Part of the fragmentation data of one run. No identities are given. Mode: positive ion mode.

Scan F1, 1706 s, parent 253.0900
TOP [50-100%]: 194.998 210.972 235.165
HIGH [15-50%]: 59.073 193.055 217.176
MID [4-15%]: 169.065 175.074 197.150 207.124

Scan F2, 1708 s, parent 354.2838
TOP [50-100%]: 103.041 175.048
HIGH [15-50%]: 337.215
MID [4-15%]: 336.235
LOW [0-4%]: 267.066 309.266

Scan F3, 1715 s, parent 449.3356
TOP [50-100%]: 431.346
HIGH [15-50%]: 389.399 391.384 404.370 432.275 433.188
MID [4-15%]: 290.052 393.131 403.263 413.455

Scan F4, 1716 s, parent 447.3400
TOP [50-100%]: 141.064 289.062 431.048
HIGH [15-50%]: 307.152 429.303
MID [4-15%]: 85.116 148.909 387.110 389.149 402.312

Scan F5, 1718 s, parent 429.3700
TOP [50-100%]: 341.005
HIGH [15-50%]: 318.902 341.991
MID [4-15%]: 270.011 297.248 359.022 384.375 411.319
LOW [0-4%]: 319.882 366.332

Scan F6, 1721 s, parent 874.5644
TOP [50-100%]: 689.589
HIGH [15-50%]: 787.496 856.466
MID [4-15%]: 589.776 590.408 744.491 814.698 815.769 842.730 857.445

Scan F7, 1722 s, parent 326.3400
TOP [50-100%]: 251.000 326.337
HIGH [15-50%]: 281.265 308.229 309.217
MID [4-15%]: 163.171 175.023 266.224 267.244 284.283

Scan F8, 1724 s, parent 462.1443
TOP [50-100%]: 100.112
HIGH [15-50%]: 341.014 341.306 359.026
MID [4-15%]: 333.702 342.304 346.946 353.260 365.051 416.217

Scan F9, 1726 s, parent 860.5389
TOP [50-100%]: 163.111 207.997 219.173
HIGH [15-50%]: 107.049 184.072 486.221 498.221 592.262 676.522
MID [4-15%]: 774.503

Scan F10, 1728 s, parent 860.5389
TOP [50-100%]: 592.245
HIGH [15-50%]: 648.290 676.565 843.545
MID [4-15%]: 219.041 498.196 524.404 675.744 770.606 774.639

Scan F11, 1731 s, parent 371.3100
TOP [50-100%]: 259.142
HIGH [15-50%]: 128.992 146.974 241.082 328.978 355.038
MID [4-15%]: 111.054 194.973 311.084 353.115

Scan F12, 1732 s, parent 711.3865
TOP [50-100%]: 613.532 653.380
HIGH [15-50%]: 693.549
MID [4-15%]: 455.031 526.486 624.483 635.415 654.501 666.491 694.646

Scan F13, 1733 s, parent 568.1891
TOP [50-100%]: 519.156
HIGH [15-50%]: 371.073
MID [4-15%]: 505.529 523.600 550.387 551.527
LOW [0-4%]: 487.379 508.372 520.056 549.616

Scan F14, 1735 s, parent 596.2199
TOP [50-100%]: 299.060 355.068
HIGH [15-50%]: 100.112 149.044 223.062 237.078 281.050 285.009 344.973 415.034

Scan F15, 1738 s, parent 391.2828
TOP [50-100%]: 148.982 279.090
HIGH [15-50%]: 113.078 166.933 261.072
MID [4-15%]: 233.051 373.327
LOW [0-4%]: 275.143 289.219

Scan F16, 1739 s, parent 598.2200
TOP [50-100%]: 521.072
HIGH [15-50%]: 373.126
MID [4-15%]: 371.143 372.127 505.180
LOW [0-4%]: 357.117 521.791

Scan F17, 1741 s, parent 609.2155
TOP [50-100%]: 590.636 591.614 592.403
HIGH [15-50%]: 195.045 511.483 545.605 549.511 563.649 564.532 577.186

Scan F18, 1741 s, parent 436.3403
TOP [50-100%]: 100.112 149.023
HIGH [15-50%]: 98.984
MID [4-15%]: 167.033 365.244 373.782
LOW [0-4%]: 95.084 211.271 256.240 386.963

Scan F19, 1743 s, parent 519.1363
TOP [50-100%]: 149.044 281.050 299.060
HIGH [15-50%]: 344.974
MID [4-15%]: 167.054 221.083 223.063 326.968 359.025 415.034

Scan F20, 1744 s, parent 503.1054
TOP [50-100%]: 149.044 281.050 299.060
HIGH [15-50%]: 167.055 221.083 344.975 359.027 415.035
MID [4-15%]: 326.964 341.016

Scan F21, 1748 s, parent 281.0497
TOP [50-100%]: 263.219
HIGH [15-50%]: 221.183 245.262
MID [4-15%]: 165.126 179.203 205.172 207.034 235.219 237.182 264.229

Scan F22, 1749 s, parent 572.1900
TOP [50-100%]: 523.160
HIGH [15-50%]: 375.130 509.187 553.698 554.459 555.418
MID [4-15%]: 372.972 374.014 522.099 527.433

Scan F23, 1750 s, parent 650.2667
TOP [50-100%]: 465.469 605.532 632.454
HIGH [15-50%]: 587.633 590.154 592.767 633.475
MID [4-15%]: 451.312 586.943 594.454

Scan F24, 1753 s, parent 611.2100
TOP [50-100%]: 355.068 356.069
HIGH [15-50%]: 149.044 221.083 285.008 286.009 300.062
MID [4-15%]: 222.084 239.092 299.060

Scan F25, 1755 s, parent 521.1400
TOP [50-100%]: 505.126
HIGH [15-50%]: 281.036 281.996 283.027 503.444
MID [4-15%]: 502.446 504.467
LOW [0-4%]: 366.454 461.495 475.321

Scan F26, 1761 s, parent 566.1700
TOP [50-100%]: 521.234 548.552
HIGH [15-50%]: 183.985 371.116 372.138 503.364 520.349 547.724 549.571
MID [4-15%]: 281.057

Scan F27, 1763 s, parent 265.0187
TOP [50-100%]: 247.211
MID [4-15%]: 149.043 191.162 193.242 205.230 207.203 209.119 223.189 229.121 248.106

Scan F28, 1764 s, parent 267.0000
TOP [50-100%]: 249.176
HIGH [15-50%]: 169.031 211.119 231.178
MID [4-15%]: 123.065 155.040 207.040 209.198 221.229 239.184

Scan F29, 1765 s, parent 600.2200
TOP [50-100%]: 523.076
HIGH [15-50%]: 373.073 375.081
MID [4-15%]: 313.153 374.008 507.142 521.127 522.110 582.430 583.315

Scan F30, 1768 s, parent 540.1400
TOP [50-100%]: 523.151
HIGH [15-50%]: 477.338 495.368 507.053 522.385
MID [4-15%]: 285.033 340.232 459.402 480.289 521.620

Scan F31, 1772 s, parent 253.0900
TOP [50-100%]: 195.061 210.974 235.145
HIGH [15-50%]: 59.020 193.075 217.188
MID [4-15%]: 168.985 179.152 197.115 207.128

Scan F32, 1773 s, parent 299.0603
TOP [50-100%]: 95.086 111.044 211.058 249.038 261.175 267.048 268.258 281.191

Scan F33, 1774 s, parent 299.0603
TOP [50-100%]: 281.166
HIGH [15-50%]: 199.051 239.130 257.205 283.071
MID [4-15%]: 211.159 241.175 253.246 254.085 267.140

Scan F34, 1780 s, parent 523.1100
TOP [50-100%]: 281.026 283.017 505.326
HIGH [15-50%]: 222.995 225.098 299.058 301.065 459.396 504.468
MID [4-15%]: 460.514

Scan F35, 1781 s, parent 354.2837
TOP [50-100%]: 103.013 175.019
HIGH [15-50%]: 337.191
MID [4-15%]: 266.888 336.404
LOW [0-4%]: 309.085

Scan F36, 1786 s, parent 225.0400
TOP [50-100%]: 207.079 209.047
HIGH [15-50%]: 183.036
MID [4-15%]: 119.003 123.102 151.061 165.022 189.209 197.223 208.221

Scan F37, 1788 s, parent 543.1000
TOP [50-100%]: 508.420 525.433 526.427
HIGH [15-50%]: 479.338 483.266 485.271 496.292 497.483 524.372
MID [4-15%]: 498.491

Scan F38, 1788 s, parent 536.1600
TOP [50-100%]: 281.050 299.061 415.035
HIGH [15-50%]: 149.044 344.975
MID [4-15%]: 167.054 221.083 223.062 341.016 359.027

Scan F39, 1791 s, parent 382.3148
TOP [50-100%]: 103.046 175.071
HIGH [15-50%]: 337.065 364.284
MID [4-15%]: 319.290 322.275 323.344 346.389 365.236
LOW [0-4%]: 337.986

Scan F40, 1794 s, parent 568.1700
TOP [50-100%]: 505.404 523.301 550.458
HIGH [15-50%]: 519.118 522.443 524.176 533.451 551.431
MID [4-15%]: 465.439 510.349

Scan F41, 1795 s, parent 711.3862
TOP [50-100%]: 653.378
MID [4-15%]: 613.538 693.667
LOW [0-4%]: 517.329 587.548 648.646 651.589 654.456 666.622 667.957

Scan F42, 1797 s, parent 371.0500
TOP [50-100%]: 355.031
HIGH [15-50%]: 259.117 328.949
MID [4-15%]: 128.953 147.009 194.948 241.050 295.008 311.015 353.115

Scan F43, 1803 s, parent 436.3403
TOP [50-100%]: 100.112
HIGH [15-50%]: 98.984 149.023
MID [4-15%]: 184.071 360.060 436.339
LOW [0-4%]: 99.044 210.950 334.766 393.096

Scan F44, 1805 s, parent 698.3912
TOP [50-100%]: 574.524 600.512 680.608
HIGH [15-50%]: 447.932 513.363 617.809 635.570 640.341 653.557 681.474

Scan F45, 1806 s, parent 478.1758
TOP [50-100%]: 433.303 460.381
HIGH [15-50%]: 237.038 371.118 415.338 459.524 461.211
MID [4-15%]: 289.167 419.135 420.407

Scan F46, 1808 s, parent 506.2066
TOP [50-100%]: 461.367
HIGH [15-50%]: 284.083 371.080 487.533 488.355 489.337 490.132
MID [4-15%]: 155.129 283.154 446.401

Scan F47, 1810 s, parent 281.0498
TOP [50-100%]: 263.227
MID [4-15%]: 165.214 193.201 197.090 199.199 207.193 221.148 223.166 235.217 239.122

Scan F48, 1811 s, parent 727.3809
TOP [50-100%]: 629.566 669.386
HIGH [15-50%]: 709.695
MID [4-15%]: 457.656 607.522 654.517 667.642 668.554 671.476 708.412

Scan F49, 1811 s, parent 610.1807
TOP [50-100%]: 355.068
HIGH [15-50%]: 149.044 221.083 281.050 285.008 299.060
MID [4-15%]: 239.094 400.983 415.034 418.992

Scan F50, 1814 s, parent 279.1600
TOP [50-100%]: 205.026
HIGH [15-50%]: 148.983 261.254
MID [4-15%]: 167.049 215.116 219.073 221.252 223.116 237.184
LOW [0-4%]: 123.085

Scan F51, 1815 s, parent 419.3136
TOP [50-100%]: 127.084 275.040
HIGH [15-50%]: 85.072 293.165 401.343
MID [4-15%]: 148.965 265.298 363.261 374.212 402.305

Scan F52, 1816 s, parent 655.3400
TOP [50-100%]: 448.137 449.182
HIGH [15-50%]: 392.194 393.167 447.241 599.315 637.569 638.348
MID [4-15%]: 355.216 391.182

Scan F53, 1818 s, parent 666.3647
TOP [50-100%]: 621.308
HIGH [15-50%]: 509.183
MID [4-15%]: 223.051 271.204 279.113 335.175 433.152 453.121 565.246
LOW [0-4%]: 215.142

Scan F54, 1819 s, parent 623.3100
TOP [50-100%]: 623.314
HIGH [15-50%]: 433.152 434.156
MID [4-15%]: 147.116 244.997 377.090 378.094 435.158
LOW [0-4%]: 148.120 295.108

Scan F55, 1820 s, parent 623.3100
TOP [50-100%]: 434.230 623.309
HIGH [15-50%]: 433.253
MID [4-15%]: 377.143 378.165 435.186 454.197 510.281 566.339 567.338

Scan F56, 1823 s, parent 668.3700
TOP [50-100%]: 623.314
HIGH [15-50%]: 510.186 511.189
MID [4-15%]: 336.179 434.155 454.121 455.127 509.179 567.250 622.310

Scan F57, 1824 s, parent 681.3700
TOP [50-100%]: 621.435 622.398
HIGH [15-50%]: 496.441 662.561 663.562 664.476
MID [4-15%]: 607.254 623.404 625.448 636.446

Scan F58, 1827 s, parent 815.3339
TOP [50-100%]: 116.967 184.072 195.035
MID [4-15%]: 124.999 185.076
LOW [0-4%]: 207.999 685.225

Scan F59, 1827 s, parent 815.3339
TOP [50-100%]: 194.929 629.577 630.544
HIGH [15-50%]: 183.958
MID [4-15%]: 771.359 796.648 797.559
LOW [0-4%]: 634.414 674.498 727.479

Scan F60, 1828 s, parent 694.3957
TOP [50-100%]: 621.346
HIGH [15-50%]: 676.493
MID [4-15%]: 509.552 551.610 622.315 631.557 677.651
LOW [0-4%]: 633.770 649.572 675.722

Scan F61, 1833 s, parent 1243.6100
TOP [50-100%]: 621.333 622.441
HIGH [15-50%]: 623.483 851.726
MID [4-15%]: 510.315 564.401 574.350 1058.727 1211.546 1226.004

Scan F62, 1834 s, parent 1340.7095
TOP [50-100%]: 719.371 720.329
MID [4-15%]: 703.340 829.895 1038.691 1264.666 1266.704 1281.310 1308.019 1321.833

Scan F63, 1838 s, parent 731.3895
TOP [50-100%]: 184.040
HIGH [15-50%]: 481.275 633.608 713.725
MID [4-15%]: 546.486 590.648 646.389 671.616 673.407 713.028

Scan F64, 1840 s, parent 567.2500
TOP [50-100%]: 511.190 567.250
HIGH [15-50%]: 215.142 216.145 223.051 224.054 272.208 273.211 280.116 455.126

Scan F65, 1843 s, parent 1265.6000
TOP [50-100%]: 643.317 644.293 645.297
LOW [0-4%]: 646.143

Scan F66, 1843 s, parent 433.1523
TOP [50-100%]: 377.116
HIGH [15-50%]: 279.077 320.990
MID [4-15%]: 215.100 223.020 244.988
LOW [0-4%]: 322.911 335.206 377.931

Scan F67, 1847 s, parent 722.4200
TOP [50-100%]: 623.345
HIGH [15-50%]: 622.383 704.479
MID [4-15%]: 183.997 537.495 598.739 621.341 659.721 705.504
LOW [0-4%]: 624.445

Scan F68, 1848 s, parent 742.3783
TOP [50-100%]: 184.072 599.250 655.311
HIGH [15-50%]: 543.187 684.227
MID [4-15%]: 369.185 509.153 621.306 644.525 660.289

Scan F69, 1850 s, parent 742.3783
TOP [50-100%]: 697.365
HIGH [15-50%]: 683.525
MID [4-15%]: 601.632 644.634 655.416 682.791 684.272 685.273 724.535
LOW [0-4%]: 660.397

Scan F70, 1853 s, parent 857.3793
TOP [50-100%]: 770.474
HIGH [15-50%]: 184.072
MID [4-15%]: 305.978 306.979 465.235 485.199 486.202 769.477 801.432
LOW [0-4%]: 607.903

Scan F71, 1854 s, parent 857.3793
TOP [50-100%]: 770.543
HIGH [15-50%]: 672.501 769.544 839.714
MID [4-15%]: 797.702 798.706 801.567
LOW [0-4%]: 184.033 752.742 821.875

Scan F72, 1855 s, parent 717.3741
TOP [50-100%]: 619.624
HIGH [15-50%]: 576.542 699.338 700.624
MID [4-15%]: 184.118 515.493 532.572 653.800 657.664 659.442

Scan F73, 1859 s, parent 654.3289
TOP [50-100%]: 637.369
HIGH [15-50%]: 636.713
MID [4-15%]: 448.288 469.446 591.636 598.310 638.153
LOW [0-4%]: 447.207 609.291

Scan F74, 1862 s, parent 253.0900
TOP [50-100%]: 195.029 211.025 235.090
HIGH [15-50%]: 193.033 207.172 217.130
MID [4-15%]: 125.155 137.068 169.024 197.021

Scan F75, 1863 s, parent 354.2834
TOP [50-100%]: 103.033 175.082
HIGH [15-50%]: 337.234
MID [4-15%]: 266.943 336.370
LOW [0-4%]: 309.280

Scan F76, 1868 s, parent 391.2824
TOP [50-100%]: 148.941 279.072
HIGH [15-50%]: 113.057 166.994 261.043
MID [4-15%]: 373.276
LOW [0-4%]: 233.012

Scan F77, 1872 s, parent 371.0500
TOP [50-100%]: 259.118 328.966
HIGH [15-50%]: 128.966 194.949 241.151 353.165 355.017
MID [4-15%]: 147.017 294.944 310.995

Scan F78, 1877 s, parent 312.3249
TOP [50-100%]: 294.252
HIGH [15-50%]: 183.123 267.233 276.298 295.303
MID [4-15%]: 238.258 253.238 254.155 270.291 284.272

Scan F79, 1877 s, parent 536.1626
TOP [50-100%]: 149.044 281.050 299.060
HIGH [15-50%]: 344.975 359.027 415.035
MID [4-15%]: 167.055 221.083 417.855 476.868

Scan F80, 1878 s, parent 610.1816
TOP [50-100%]: 355.068
HIGH [15-50%]: 221.083 285.008 299.060
MID [4-15%]: 149.044 239.094 281.050 400.982 415.035 418.993

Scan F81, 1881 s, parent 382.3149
TOP [50-100%]: 103.037 175.174 364.303
HIGH [15-50%]: 337.288 365.273
MID [4-15%]: 123.095 203.120 319.290 322.217 346.340

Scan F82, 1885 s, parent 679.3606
TOP [50-100%]: 661.522 662.497
HIGH [15-50%]: 184.050 494.439 581.164 619.408 621.435 660.474
MID [4-15%]: 473.262 622.401

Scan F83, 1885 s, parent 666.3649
TOP [50-100%]: 621.308
HIGH [15-50%]: 509.183
MID [4-15%]: 223.051 271.205 279.113 335.176 433.152 453.121 565.246
LOW [0-4%]: 215.142

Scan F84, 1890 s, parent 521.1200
TOP [50-100%]: 281.023 503.060
HIGH [15-50%]: 222.993 297.029 298.990
MID [4-15%]: 206.963 461.288 475.307 476.360 504.195

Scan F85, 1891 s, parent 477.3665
TOP [50-100%]: 97.101 109.101 123.117 197.080 200.868 427.976 442.320

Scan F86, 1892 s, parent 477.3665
TOP [50-100%]: 459.330
HIGH [15-50%]: 419.181 460.298
MID [4-15%]: 347.283 403.329 414.261 417.230 421.220 432.256 433.275

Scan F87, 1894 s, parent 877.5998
TOP [50-100%]: 219.173 336.190
HIGH [15-50%]: 364.185
MID [4-15%]: 163.111 184.072 396.204 470.230 498.296 554.358
LOW [0-4%]: 286.989

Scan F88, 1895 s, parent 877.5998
TOP [50-100%]: 470.184 576.261
HIGH [15-50%]: 219.096 364.199 396.174 558.323 632.346 688.482 791.527 859.677

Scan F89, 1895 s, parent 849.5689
TOP [50-100%]: 219.173 336.190
HIGH [15-50%]: 163.111 364.185
MID [4-15%]: 184.072 396.209 470.224 498.294 554.358
LOW [0-4%]: 660.401

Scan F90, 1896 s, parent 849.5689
TOP [50-100%]: 558.316 576.275 614.380 776.503
HIGH [15-50%]: 396.184 470.182 632.278 688.369 831.675 832.528

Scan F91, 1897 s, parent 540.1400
TOP [50-100%]: 522.580 523.313
HIGH [15-50%]: 477.394 494.872 495.548 507.148
MID [4-15%]: 459.462 480.405 482.309 521.366

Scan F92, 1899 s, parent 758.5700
TOP [50-100%]: 184.000
HIGH [15-50%]: 281.028 429.071 503.092
MID [4-15%]: 341.057 355.198 415.042 504.146 699.555 741.419

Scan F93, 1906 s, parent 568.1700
TOP [50-100%]: 523.142
HIGH [15-50%]: 505.323
MID [4-15%]: 281.059 508.262 522.296 549.442 550.449
LOW [0-4%]: 299.024 510.186 551.677

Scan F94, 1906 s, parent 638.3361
TOP [50-100%]: 582.243
HIGH [15-50%]: 526.181
MID [4-15%]: 337.024 393.085 394.088 525.177 581.240
LOW [0-4%]: 184.073 338.027 470.117

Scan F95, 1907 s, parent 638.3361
TOP [50-100%]: 582.286
HIGH [15-50%]: 621.312
MID [4-15%]: 431.111 453.350 533.210 575.594 581.289 583.246 593.567 620.388

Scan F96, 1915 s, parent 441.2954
TOP [50-100%]: 269.178 283.277 315.168 423.287
HIGH [15-50%]: 129.030 301.166 381.305 385.255 396.409 424.308

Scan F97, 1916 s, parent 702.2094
TOP [50-100%]: 371.061 429.084 445.152 667.179
HIGH [15-50%]: 297.072 355.077
MID [4-15%]: 223.040 281.070 666.523 684.425

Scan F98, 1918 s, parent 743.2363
TOP [50-100%]: 570.525 683.594 725.531
HIGH [15-50%]: 195.088 548.448 644.532 645.644 684.654 698.530 707.400

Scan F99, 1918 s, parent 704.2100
TOP [50-100%]: 430.963 447.138 669.152
HIGH [15-50%]: 183.997 371.114 372.158 373.086 429.121 445.193 446.139

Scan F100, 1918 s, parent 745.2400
TOP [50-100%]: 184.045 647.613 685.680 727.827
HIGH [15-50%]: 443.108 460.282 555.469 560.566 628.446 727.214

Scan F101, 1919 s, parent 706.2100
TOP [50-100%]: 183.998
HIGH [15-50%]: 671.093
MID [4-15%]: 357.051 373.043 431.105 432.107 447.082 449.224 521.458 688.426

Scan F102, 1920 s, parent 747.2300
TOP [50-100%]: 184.035
HIGH [15-50%]: 728.767 729.705
MID [4-15%]: 185.007 463.312 561.403 649.622 687.634 688.677 704.668

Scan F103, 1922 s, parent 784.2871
TOP [50-100%]: 184.072
HIGH [15-50%]: 100.112 207.997
MID [4-15%]: 185.076 577.516
LOW [0-4%]: 120.966 124.999 146.981 599.501

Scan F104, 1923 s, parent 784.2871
TOP [50-100%]: 184.055 599.596
HIGH [15-50%]: 208.030 364.353 421.424 643.608 697.570 724.547 725.642 766.644

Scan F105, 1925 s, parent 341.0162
TOP [50-100%]: 323.306 324.908
HIGH [15-50%]: 305.330 322.309
MID [4-15%]: 267.287 281.291 283.179 285.259 299.334 325.995

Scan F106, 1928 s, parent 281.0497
TOP [50-100%]: 263.189
HIGH [15-50%]: 221.136 245.293
MID [4-15%]: 111.132 123.046 137.092 151.126 223.170 235.213 262.247

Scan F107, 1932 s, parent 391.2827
TOP [50-100%]: 148.910 279.074
HIGH [15-50%]: 113.049 166.944 260.925
MID [4-15%]: 373.194

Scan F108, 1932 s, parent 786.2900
TOP [50-100%]: 184.027 601.645
HIGH [15-50%]: 768.694
MID [4-15%]: 600.618 644.731 645.579 688.736 699.680 726.566 742.834

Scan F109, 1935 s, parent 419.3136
TOP [50-100%]: 127.080 275.125
HIGH [15-50%]: 141.117 261.107 289.131 293.162
MID [4-15%]: 113.078 149.024 279.251 307.247

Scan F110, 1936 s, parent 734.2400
TOP [50-100%]: 183.991
HIGH [15-50%]: 431.161 447.205 671.257
MID [4-15%]: 357.074 373.152 432.092 433.074 448.173 449.190

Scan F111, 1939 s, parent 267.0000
TOP [50-100%]: 249.142
HIGH [15-50%]: 169.065 211.099 231.270
MID [4-15%]: 137.094 209.161 221.123 225.164 239.206 248.247

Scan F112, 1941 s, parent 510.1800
TOP [50-100%]: 461.157
MID [4-15%]: 237.046 238.011 239.040 460.311

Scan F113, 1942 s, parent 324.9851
TOP [50-100%]: 307.265
HIGH [15-50%]: 279.243
MID [4-15%]: 177.110 265.213 267.187 268.168 280.283 281.183 283.182 289.323

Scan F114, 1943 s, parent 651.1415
TOP [50-100%]: 341.352 595.417 633.456
HIGH [15-50%]: 184.105 466.282 521.297 577.426 591.499 605.664 632.580

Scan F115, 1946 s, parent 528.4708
TOP [50-100%]: 465.460 483.391 510.357 511.313
HIGH [15-50%]: 387.343 468.099 469.245 470.551 492.487 519.544

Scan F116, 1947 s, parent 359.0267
TOP [50-100%]: 271.020 341.223
HIGH [15-50%]: 269.103 270.077 285.062 296.150 299.195 313.190 314.116 342.203

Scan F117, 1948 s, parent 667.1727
TOP [50-100%]: 622.310
HIGH [15-50%]: 510.187
MID [4-15%]: 184.073 279.113 280.115 335.175 434.152 509.180 566.247 621.305

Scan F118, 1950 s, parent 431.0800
TOP [50-100%]: 98.984 343.014 361.024
HIGH [15-50%]: 149.044 359.027 360.027
MID [4-15%]: 151.041 208.952 341.017 342.017

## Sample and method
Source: Mus musculus
MS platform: LTQ Orbitrap Velos
Study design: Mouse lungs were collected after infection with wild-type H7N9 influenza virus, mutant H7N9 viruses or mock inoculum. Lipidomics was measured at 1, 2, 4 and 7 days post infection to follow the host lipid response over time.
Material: lung
Time: 7 days
Method: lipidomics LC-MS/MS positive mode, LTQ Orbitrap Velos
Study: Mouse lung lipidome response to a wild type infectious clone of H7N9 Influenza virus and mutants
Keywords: omics, lipidomics, H7N9
Accession: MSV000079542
